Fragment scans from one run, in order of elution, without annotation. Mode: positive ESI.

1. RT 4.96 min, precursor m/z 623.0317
low (0-10%): m/z 331.943	351.951	457.980
mid (10-50%): m/z 477.984	558.015	475.989	455.982	393.964	415.966	541.007	413.973
high (50-100%): m/z 623.032	540.004

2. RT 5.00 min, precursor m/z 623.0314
low (0-10%): m/z 331.942	351.951	289.930	457.980	353.948	395.959
mid (10-50%): m/z 477.985	558.015	393.963	475.989	415.965	455.981	413.971	541.009
high (50-100%): m/z 623.030	540.004

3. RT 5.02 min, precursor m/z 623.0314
low (0-10%): m/z 415.966	331.943	351.950	289.930	419.178	478.989	457.978	353.944
mid (10-50%): m/z 558.017	477.986	393.964	475.989	455.982	413.972	541.008
high (50-100%): m/z 623.032	540.004

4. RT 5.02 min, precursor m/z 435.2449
low (0-10%): m/z 147.094	81.039	245.209	97.073	163.126	364.144	85.034	105.044	133.077	107.059	123.090	135.090
mid (10-50%): m/z 98.956	338.266	154.988	109.074	263.222	95.057	335.176	278.138	173.000
high (50-100%): m/z 337.263

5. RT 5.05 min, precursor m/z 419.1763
low (0-10%): m/z 336.180	363.114	154.991	98.956
mid (10-50%): m/z 353.192	317.169
high (50-100%): m/z 419.176	417.161	335.179

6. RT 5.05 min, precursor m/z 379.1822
mid (10-50%): m/z 264.101	280.096	295.121	292.094	189.071	353.191	317.167	336.182	347.120	249.076	265.072	324.118	308.093	277.108	281.100	362.142	161.073	319.215
high (50-100%): m/z 379.182	323.117	377.165	335.179

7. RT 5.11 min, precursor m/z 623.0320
low (0-10%): m/z 331.943	413.971	541.004	351.950	457.977	353.947	269.923	289.931
mid (10-50%): m/z 477.986	558.013	393.964	475.989	455.982	415.965
high (50-100%): m/z 623.032	540.004

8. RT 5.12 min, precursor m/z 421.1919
low (0-10%): m/z 419.178	365.124	204.121	148.052	136.052	405.164	154.989	175.088	96.059	257.116	192.114	366.134	333.169	272.137	419.271	340.145
mid (10-50%): m/z 260.185
high (50-100%): m/z 421.191

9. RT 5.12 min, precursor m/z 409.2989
low (0-10%): m/z 95.057
mid (10-50%): m/z 147.053	129.041	84.014
high (50-100%): m/z 130.025

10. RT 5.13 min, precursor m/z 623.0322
low (0-10%): m/z 413.970	541.004	331.942	351.950	457.978	478.988	289.928
mid (10-50%): m/z 477.985	558.016	475.990	393.964	455.983	415.967
high (50-100%): m/z 623.031	540.003

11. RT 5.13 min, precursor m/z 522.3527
low (0-10%): m/z 255.130	504.339	337.262	378.137	450.194	433.287	419.168	339.283	453.257
mid (10-50%): m/z 377.129	522.351	104.079
high (50-100%): m/z 184.053

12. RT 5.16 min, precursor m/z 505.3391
low (0-10%): m/z 246.071	299.126	188.073	366.129	243.062	350.139	437.182	378.140	285.109	394.129	272.097	313.140	403.146	271.096	364.122	245.066	174.007
mid (10-50%): m/z 365.128	436.179	503.325	393.121
high (50-100%): m/z 505.339

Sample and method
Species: Lactarius fallax
Mass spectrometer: impact HD
Study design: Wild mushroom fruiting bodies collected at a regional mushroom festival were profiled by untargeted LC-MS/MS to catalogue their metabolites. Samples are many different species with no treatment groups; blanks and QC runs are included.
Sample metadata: extract: methanol; material: mushroom fruiting body tissue; setting: wild collected, mushroom festival, rural
Project: Mount Pisgah Mushrooms 2019 Samples
